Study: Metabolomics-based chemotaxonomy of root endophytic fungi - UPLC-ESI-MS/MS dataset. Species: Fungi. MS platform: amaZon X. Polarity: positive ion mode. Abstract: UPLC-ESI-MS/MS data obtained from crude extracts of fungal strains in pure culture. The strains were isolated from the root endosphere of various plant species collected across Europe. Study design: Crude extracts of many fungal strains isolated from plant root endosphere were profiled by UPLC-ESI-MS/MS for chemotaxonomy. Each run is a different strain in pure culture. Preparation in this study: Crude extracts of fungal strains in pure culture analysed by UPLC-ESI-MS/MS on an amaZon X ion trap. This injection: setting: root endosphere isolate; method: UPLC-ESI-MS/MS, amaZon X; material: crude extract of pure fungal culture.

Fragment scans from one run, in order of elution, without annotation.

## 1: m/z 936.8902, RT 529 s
strong (>30%): 538.218 918.441
medium (5-30%): 437.221 476.215 494.232 495.243 508.196 520.306 539.189 552.226 553.255 653.238 790.274 808.253 892.455 893.408 919.450
weak (<5%): 636.161 920.496

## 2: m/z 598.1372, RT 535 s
strong (>30%): 284.184 309.918 338.173 526.254 540.239 540.684 575.630 576.176
medium (5-30%): 256.271 310.177 339.181 482.142 483.152 485.176 486.149 526.741 541.208 576.669 580.257 582.353 589.177 590.218

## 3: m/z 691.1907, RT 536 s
strong (>30%): 296.196 324.165 633.274 633.749
medium (5-30%): 203.083 256.226 284.213 316.232 325.136 338.182 634.275 634.773 681.837 682.285
weak (<5%): 521.273 682.786

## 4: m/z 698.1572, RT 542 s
strong (>30%): 310.182 338.146 640.251
medium (5-30%): 203.072 311.205 339.213 640.742 641.272 689.306
weak (<5%): 316.209 688.746

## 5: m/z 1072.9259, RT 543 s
strong (>30%): 908.448
medium (5-30%): 726.385 727.335 795.300 813.440 907.734 908.736 909.380 926.406 926.582 927.492
weak (<5%): 1054.517

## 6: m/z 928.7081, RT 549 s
strong (>30%): 645.250 726.380 813.400
medium (5-30%): 530.302 595.293 613.305 727.348 795.414 814.378 910.493 911.426
weak (<5%): 614.345 646.263 708.414

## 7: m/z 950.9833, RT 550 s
strong (>30%): 552.243 553.225 932.467
medium (5-30%): 451.288 490.259 508.248 509.225 534.288 650.202 667.258 822.341 906.446 907.475 933.470
weak (<5%): 554.271 804.302 934.494

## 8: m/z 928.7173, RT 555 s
strong (>30%): 645.279 726.397 813.391 910.474
medium (5-30%): 482.205 530.328 595.272 613.310 708.434 727.350 795.439 814.381 911.469
weak (<5%): 596.385 614.249 725.857

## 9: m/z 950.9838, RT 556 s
strong (>30%): 552.234
medium (5-30%): 451.236 490.228 508.229 509.253 534.210 553.195 650.255 667.264 822.350 906.471 932.460 933.454
weak (<5%): 823.298 907.482

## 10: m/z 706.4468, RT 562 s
strong (>30%): 286.217 649.778 697.299 697.805
medium (5-30%): 256.050 284.226 310.144 338.219 355.169 442.207 468.310 486.304 555.254 563.726 564.232 564.748 641.307 650.293 650.832 662.794 689.352 698.302

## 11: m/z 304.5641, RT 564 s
strong (>30%): 212.240 256.950 288.989
medium (5-30%): 179.104 207.111 213.208 246.928 254.933 269.098 275.958 278.048 281.807 283.115 285.190 287.128 289.966
weak (<5%): 224.125 243.181 264.085 286.170

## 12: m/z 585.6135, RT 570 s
strong (>30%): 244.144 256.191 284.171 444.205 527.738 528.267 557.232 558.219 576.220 576.673
medium (5-30%): 226.102 226.962 227.154 257.121 357.111 442.367 445.134 518.700 530.304 559.182 567.263 577.260

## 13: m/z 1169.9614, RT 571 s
strong (>30%): 908.484 909.384 926.515
medium (5-30%): 595.351 726.449 727.385 796.414 813.431 887.520 927.005 927.430 1054.592 1151.600
weak (<5%): 557.273 771.457 795.481 814.394 886.375

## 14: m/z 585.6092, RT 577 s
strong (>30%): 226.150 244.115 444.202 527.704 557.258
medium (5-30%): 227.093 245.086 256.170 284.235 285.098 329.069 357.187 399.230 413.390 414.331 445.233 528.196 558.277 566.359 567.404 576.254 576.729

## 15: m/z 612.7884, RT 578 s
strong (>30%): 589.692 590.162
medium (5-30%): 256.197 554.194 580.689 589.255 590.646 591.205 595.351 596.366 603.204 603.656 604.160 604.666 605.190 605.690
weak (<5%): 471.674 555.704 581.157 593.155 594.204

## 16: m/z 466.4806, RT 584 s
strong (>30%): 325.287 448.218
medium (5-30%): 326.269 449.253

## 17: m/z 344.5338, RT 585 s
strong (>30%): 102.121 120.133 300.315
medium (5-30%): 121.115 298.217
weak (<5%): 244.882

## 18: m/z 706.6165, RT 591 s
strong (>30%): 355.227 697.329 697.781 698.280
medium (5-30%): 242.106 256.199 284.218 327.041 338.228 356.264 470.291 557.238 558.242 564.715 565.221 595.196 632.181 648.718 649.733 650.254 662.797 698.818

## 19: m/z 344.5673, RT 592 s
strong (>30%): 120.158 163.039 244.986 300.306 327.064
medium (5-30%): 105.139 171.786 240.220 253.045 254.096 268.302 274.084 299.282 300.024 301.317 308.250 312.897 320.335 325.262 326.090 333.693 335.178

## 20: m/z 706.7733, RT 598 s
strong (>30%): 355.224 697.309 697.772
medium (5-30%): 242.085 256.178 338.162 356.267 470.314 556.256 557.276 564.693 617.249 640.752 648.793 649.284 649.761 650.325 688.786 689.649 691.338 698.294 698.781

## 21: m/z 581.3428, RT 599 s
strong (>30%): 331.141 469.168 509.227
medium (5-30%): 199.027 200.082 215.031 227.106 243.109 257.022 259.091 271.139 272.129 287.087 303.141 315.113 332.104 347.028 375.163 376.257 510.189 510.453 571.086

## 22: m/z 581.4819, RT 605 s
strong (>30%): 331.176 339.276 469.205 564.232
medium (5-30%): 199.041 243.134 271.078 287.117 303.080 315.107 332.162 340.286 347.163 375.144 470.226 503.206 509.231 510.260 546.359 562.302 563.206 565.237

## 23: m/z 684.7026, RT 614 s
strong (>30%): 627.765 628.244 675.312 675.784
medium (5-30%): 228.172 242.157 270.209 428.218 454.297 468.149 472.296 486.295 541.255 542.303 567.293 628.741 635.322 640.767 641.285 670.284 670.824 676.246

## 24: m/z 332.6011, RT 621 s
strong (>30%): 240.255
medium (5-30%): 241.242 253.164 271.190 313.151
weak (<5%): 161.072 189.168 272.182 313.365

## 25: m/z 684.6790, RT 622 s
strong (>30%): 627.754 628.267 634.781 635.250 670.293 675.273 675.774 676.277
medium (5-30%): 256.259 284.197 341.195 428.230 440.321 458.276 542.742 628.758 635.788 640.784 641.280 667.470 668.412 670.779

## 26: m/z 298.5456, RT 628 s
strong (>30%): 279.197 280.230
medium (5-30%): 181.124 268.092 268.296 279.937 281.180 282.085
weak (<5%): 243.147

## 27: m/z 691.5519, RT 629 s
strong (>30%): 541.300 581.263 634.781 635.266 641.802 682.292 682.781
medium (5-30%): 242.290 270.228 329.172 341.185 454.275 472.269 527.297 556.716 557.215 595.271 601.308 642.311 647.800 677.356 683.270

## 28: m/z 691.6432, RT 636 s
strong (>30%): 634.765 635.257 682.278 682.775
medium (5-30%): 242.172 256.211 355.149 442.295 472.129 486.231 527.310 541.258 549.734 567.216 581.330 633.770 634.322 635.754 641.766 677.334 678.303 683.266

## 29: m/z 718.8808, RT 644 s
strong (>30%): 539.724 595.186 596.198 630.765 631.288 631.733 632.231 632.742 644.745 645.250 645.727 646.242 646.686 666.253 688.768 696.279 702.736 703.199 709.249 709.764 710.210 710.778

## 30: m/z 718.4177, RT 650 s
strong (>30%): 256.193 539.717 595.180 596.238 630.783 631.724 645.716 646.290 659.739 660.260 696.202 702.260 707.253 707.788 709.174 710.221 710.726
medium (5-30%): 284.236 574.221 636.260 703.370 709.719

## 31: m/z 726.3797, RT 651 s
strong (>30%): 546.707 589.245 595.757 596.222 638.757 639.781 651.758 652.233 652.743 653.230 653.742 703.218 703.739 709.771 710.226 716.269 716.745 717.273 717.761 718.247 720.254 721.443

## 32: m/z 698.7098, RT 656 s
strong (>30%): 641.807 642.273 684.861 689.274 689.774
medium (5-30%): 242.144 256.188 284.229 355.232 468.334 472.263 486.332 541.248 555.245 563.730 595.316 642.779 654.773 655.295 684.337 685.344 690.245

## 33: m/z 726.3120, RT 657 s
strong (>30%): 539.707 582.227 595.237 596.213 596.700 637.765 638.761 639.214 639.714 651.735 652.226 652.749 653.247 653.749 696.258 709.758 710.275 710.761 716.222 716.741 717.267
medium (5-30%): 717.825

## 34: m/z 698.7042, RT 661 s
strong (>30%): 556.763 595.239 641.775 642.246 642.793 689.299 689.816 690.336
medium (5-30%): 256.246 284.253 355.221 455.228 468.317 472.290 486.289 541.264 555.240 615.315 641.338 654.821 684.311 684.827

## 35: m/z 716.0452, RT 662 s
strong (>30%): 256.141 284.188 355.194 555.247 573.716 595.186 615.174 658.792 659.218 659.728 660.266 688.293 697.376 697.831 698.332 702.267 706.249 706.740 707.313 707.785
medium (5-30%): 468.384 660.740

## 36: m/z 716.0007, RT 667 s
strong (>30%): 256.210 284.219 555.288 595.365 629.773 658.742 659.278 659.756 660.214 697.324 697.815 702.292 706.324 706.789 707.273 707.788 708.285
medium (5-30%): 486.327 518.204 573.250 573.687 708.753

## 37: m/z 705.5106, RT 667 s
strong (>30%): 486.330 555.253 648.791 649.267 696.290 696.802
medium (5-30%): 256.304 284.216 355.230 442.295 468.375 537.280 563.705 564.241 595.282 596.215 615.263 639.786 649.797 661.810 691.328 697.362

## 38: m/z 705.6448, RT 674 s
strong (>30%): 555.332 587.346 648.765 649.304 696.302 696.806
medium (5-30%): 242.187 256.253 284.221 355.197 442.231 468.239 472.188 486.341 541.318 563.722 595.229 649.814 661.798 688.302 691.362 697.299

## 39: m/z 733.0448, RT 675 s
strong (>30%): 546.699 589.256 590.248 603.208 603.691 644.765 645.285 645.751 646.265 658.744 659.775 660.263 716.756 717.234 722.734 723.220 723.739 724.279 724.742 725.249
medium (5-30%): 660.769 721.766

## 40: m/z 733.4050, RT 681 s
strong (>30%): 546.691 547.218 589.252 590.253 602.213 603.217 603.722 604.227 644.729 645.263 645.776 646.287 646.748 658.772 659.246 659.751 660.264 660.735 717.275 723.291 723.770 724.222

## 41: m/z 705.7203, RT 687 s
strong (>30%): 486.265 555.280 648.790 649.263 649.760 696.291 696.811
medium (5-30%): 256.234 257.280 284.249 355.143 424.261 442.242 468.219 563.733 564.260 564.719 572.260 595.299 650.293 691.829 697.347

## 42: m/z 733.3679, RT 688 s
strong (>30%): 546.686 589.243 590.206 602.163 603.172 603.670 604.167 604.677 644.705 645.235 645.741 646.226 658.782 659.740 660.262 660.772 702.733 710.715 716.768 723.261 723.763 724.738

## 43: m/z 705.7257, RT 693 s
strong (>30%): 468.225 486.279 555.294 595.204 648.794 649.266 696.338 696.828
medium (5-30%): 242.176 256.171 284.246 355.235 442.226 556.283 563.754 564.237 615.265 649.746 650.268 691.269 691.846 697.355

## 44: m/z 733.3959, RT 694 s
strong (>30%): 546.676 547.197 589.195 590.194 603.184 603.713 604.209 644.783 645.751 646.253 646.755 647.214 658.755 659.282 659.694 660.224 660.714 661.214 710.244 723.302 724.258 725.242

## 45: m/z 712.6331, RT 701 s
strong (>30%): 355.207 486.281 555.295 570.779 655.775 656.283 703.313 703.807
medium (5-30%): 242.174 256.282 284.259 442.271 468.306 556.328 571.239 571.735 609.227 656.772 669.331 698.835 702.405 704.315

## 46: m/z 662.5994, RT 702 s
strong (>30%): 336.153 549.238 550.206 607.289
medium (5-30%): 218.174 337.115 448.761 449.273 450.254 481.306 543.317 544.311 551.214 608.334 618.298 627.280 633.258 643.125 643.387 644.388 644.820 645.290

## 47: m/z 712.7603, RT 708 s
strong (>30%): 284.270 355.233 482.287 500.257 555.290 570.730 595.196 648.779 649.238 655.785 656.305 698.356 698.849 703.285 703.796 704.324
medium (5-30%): 256.227 442.252 572.159 649.824 656.739 668.866

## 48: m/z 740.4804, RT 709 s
strong (>30%): 596.285 610.217 611.245 652.808 653.301 653.754 654.241 666.788 667.260 667.786 709.747 731.747
medium (5-30%): 553.722 554.232 597.721 610.688 666.270 717.259 722.318 723.746 730.253 731.302

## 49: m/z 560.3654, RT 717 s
strong (>30%): 427.289 431.309 516.268 541.274 542.249 543.305
medium (5-30%): 332.056 391.225 409.346 413.324 419.208 428.105 513.990 514.301 515.236 515.572 520.195 535.823 540.403 542.475 544.379 558.385

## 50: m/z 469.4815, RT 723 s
strong (>30%): 299.176 325.188
medium (5-30%): 247.022 249.960 312.296 313.189 326.161 327.151 342.209 343.130 347.178 368.241 390.836 420.210 422.317 439.796 450.344 451.248 452.182 453.217 454.136 467.380

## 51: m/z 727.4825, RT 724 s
strong (>30%): 709.313 710.271
medium (5-30%): 447.145 711.231

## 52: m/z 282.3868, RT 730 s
strong (>30%): 247.212 265.220
medium (5-30%): 109.136 121.150 123.154 125.152 135.150 137.136 149.144 151.130 163.197 177.171 191.187 226.162 248.222 266.251
weak (<5%): 139.135 164.191

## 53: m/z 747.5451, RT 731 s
strong (>30%): 560.714 561.196 603.222 603.743 604.234 617.238 617.736 618.242 659.768 660.277 660.762 673.775 674.255 674.742 738.275 738.746
medium (5-30%): 561.726 604.714 618.710 661.244 739.241 739.790

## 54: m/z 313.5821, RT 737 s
strong (>30%): 123.139 137.103 151.136 239.257 257.233
medium (5-30%): 111.119 129.085 145.121 149.135 150.085 151.991 159.141 165.117 179.225 187.233 198.928 201.026 221.181 242.054 257.928 258.272 277.306

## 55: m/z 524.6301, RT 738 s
strong (>30%): 313.276 359.233 360.204
medium (5-30%): 314.300 331.238 357.708 359.730 360.682 361.221 387.255 479.187 480.183 481.234
weak (<5%): 239.207 241.063 358.243 358.828

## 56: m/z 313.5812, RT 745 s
strong (>30%): 123.034 185.020 237.224 239.158 257.248 277.137 286.330 294.109 295.244 296.281
medium (5-30%): 111.002 131.171 137.090 177.155 213.120 221.137 257.027 258.195 259.035 263.210 267.104 298.990

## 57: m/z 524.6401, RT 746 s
strong (>30%): 327.123 479.347 480.268
medium (5-30%): 255.084 283.150 285.278 313.364 329.207 359.718 385.191 454.010 477.079 483.181 489.385 500.237 502.993 505.337 506.395 506.981 507.337 508.274 509.257

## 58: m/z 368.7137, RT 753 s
strong (>30%): 145.084 216.178 219.209 279.232 285.241 301.813 324.290 351.265 352.347
medium (5-30%): 149.114 173.178 176.897 191.052 247.078 308.239 309.116 312.991 322.112 325.209 339.965 344.145 346.651

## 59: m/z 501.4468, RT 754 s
strong (>30%): 456.300 482.375 483.354 484.324
medium (5-30%): 305.127 421.237 436.020 439.176 441.249 455.262 457.385 485.203 492.696 499.387
weak (<5%): 255.242 360.148 387.142 401.174 464.356 465.297

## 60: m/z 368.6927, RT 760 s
strong (>30%): 159.204 241.135 324.306 325.358 326.173 327.083
medium (5-30%): 131.073 149.132 173.118 187.171 191.241 201.088 230.803 255.161 257.188 271.175 299.286 328.116 345.684 347.273 350.160 351.157
